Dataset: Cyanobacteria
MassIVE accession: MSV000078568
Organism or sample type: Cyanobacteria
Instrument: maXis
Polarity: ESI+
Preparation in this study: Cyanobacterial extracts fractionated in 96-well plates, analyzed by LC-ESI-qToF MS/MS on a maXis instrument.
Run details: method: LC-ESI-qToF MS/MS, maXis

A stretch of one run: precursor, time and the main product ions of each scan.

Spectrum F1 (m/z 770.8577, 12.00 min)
strong (>30%): 226.9508 430.9143 498.9001
medium (5-30%): 158.9625 261.1422 362.9268 566.8892 567.8881 634.8814 702.8629

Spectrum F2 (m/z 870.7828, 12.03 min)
strong (>30%): 226.9512
medium (5-30%): 158.9652 352.9061 362.9241 430.9134 431.9307 498.9106 566.8880 634.8776 867.5786

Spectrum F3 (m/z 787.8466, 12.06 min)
strong (>30%): 226.9493
medium (5-30%): 242.9219 242.9455 243.9516 260.0985 277.1783 362.9449 362.9893 378.9093 582.8558

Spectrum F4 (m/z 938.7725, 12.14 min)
strong (>30%): 226.9526 498.8993
medium (5-30%): 158.9646 294.9481 362.9202 566.8915 634.8745 702.8621 770.8620 840.8428

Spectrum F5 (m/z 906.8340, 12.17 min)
strong (>30%): 226.9505 362.9260 430.9133
medium (5-30%): 555.2318 566.8877 575.2677 587.2641 702.8624 770.8464 903.5613

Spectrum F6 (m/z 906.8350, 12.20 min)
strong (>30%): 226.9498 294.9389 362.9255 430.9125 631.2501 634.8799 702.8578 903.5576
medium (5-30%): 537.2280 662.2958

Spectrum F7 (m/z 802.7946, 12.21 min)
strong (>30%): 226.9517 362.9265 430.9125
medium (5-30%): 158.9636 227.9608 294.9376 354.9014 498.8998 498.9399 556.8755

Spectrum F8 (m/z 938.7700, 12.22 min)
strong (>30%): 226.9507 430.9121 498.9064
medium (5-30%): 158.9642 362.9268 566.8892 634.8804 702.8578 770.8592 838.8385

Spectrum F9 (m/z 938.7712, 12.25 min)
strong (>30%): 226.9514 362.9212
medium (5-30%): 158.9635 253.1289 312.2937 362.9599 430.9124 498.9004 566.8842 702.8699

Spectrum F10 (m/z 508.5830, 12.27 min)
strong (>30%): 508.5812
medium (5-30%): 284.3006
weak (<5%): 226.9477 257.2874 284.3329 336.9715 437.2376 439.1291 472.0904 489.8373

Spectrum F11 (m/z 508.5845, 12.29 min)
strong (>30%): 508.5789
weak (<5%): 184.8932 254.2920 256.2583 307.9017 340.3496 343.2146 441.2915 492.5552 506.5303

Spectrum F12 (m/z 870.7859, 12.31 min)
strong (>30%): 226.9516 430.9145
medium (5-30%): 158.9641 243.9480 362.9214 366.9287 498.8925 509.1950 566.8867 634.8813

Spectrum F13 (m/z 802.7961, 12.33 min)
strong (>30%): 226.9521 430.9127 498.8990
medium (5-30%): 284.8466 294.9344 362.9323 566.8945 567.8874 634.8806 768.6533

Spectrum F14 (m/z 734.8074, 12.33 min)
strong (>30%): 226.9509 430.9123
medium (5-30%): 158.9651 227.9490 319.1541 362.9294 431.9149 498.9033 567.8792 634.8596

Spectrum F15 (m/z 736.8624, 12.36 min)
strong (>30%): 226.9501 362.9277 430.9117
medium (5-30%): 158.9621 227.9572 431.9176 498.8989 634.8674 696.9205 734.6590

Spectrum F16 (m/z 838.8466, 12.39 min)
strong (>30%): 158.9641 226.9515 430.9122 566.8878
medium (5-30%): 362.9257 498.9020 634.8752 635.0194 702.8729 770.8580

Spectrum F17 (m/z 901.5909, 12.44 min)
strong (>30%): 226.9504 362.9228 622.2758 623.2848
medium (5-30%): 158.9616 430.9135 561.2469 563.2625 575.2635 624.2942

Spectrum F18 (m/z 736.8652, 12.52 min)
strong (>30%): 226.9537 362.9291 430.9139
medium (5-30%): 242.9286 294.9473 498.9041 566.8862 625.2684 634.8898 702.8810

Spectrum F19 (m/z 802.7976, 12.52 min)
strong (>30%): 226.9526 362.9274 430.9187
medium (5-30%): 158.9643 294.9348 350.8109 498.9057 566.9023 568.6088 702.8755
